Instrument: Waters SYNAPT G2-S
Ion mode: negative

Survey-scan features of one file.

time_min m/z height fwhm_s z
9.47 384.762 1.5e2 40 -
9.53 394.883 1.2e3 56 1
9.53 190.926 1.2e3 93 -
9.53 114.934 8.8e2 36 -
9.53 118.927 7.1e2 52 -
9.53 256.843 6.0e2 53 -
9.53 484.862 6.0e2 28 -
9.53 199.849 5.1e2 40 -
9.53 294.826 5.1e2 40 -
9.53 546.823 5.1e2 84 -
9.53 195.904 4.6e2 56 -
9.53 322.889 3.5e2 15 -
9.53 180.899 3.4e2 36 -
9.53 430.796 3.2e2 41 -
9.53 250.837 3.1e2 76 -
9.53 154.946 2.7e2 45 -
9.53 682.795 2.7e2 56 -
9.53 630.777 2.7e2 33 -
9.53 536.795 2.6e2 53 -
9.53 212.000 2.4e2 125 -
9.53 477.185 2.3e2 36 -
9.53 138.909 2.3e2 25 -
9.53 616.808 2.3e2 20 -
9.53 756.722 2.2e2 93 -
9.53 171.945 1.6e2 28 -
9.59 377.266 7.1e2 65 -
9.59 341.190 7.0e2 33 -
9.59 698.768 4.8e2 52 -
9.59 782.726 4.7e2 77 -
9.59 100.925 4.2e2 65 -
9.59 646.755 4.2e2 36 -
9.59 309.145 4.0e2 41 -
9.59 217.851 3.7e2 28 -
9.59 177.902 3.6e2 84 -
9.59 316.869 3.5e2 41 -
9.59 307.820 3.0e2 76 -
9.59 275.022 2.7e2 28 -
9.59 680.785 2.5e2 137 -
9.59 196.867 2.3e2 40 -
9.59 362.812 2.0e2 23 -
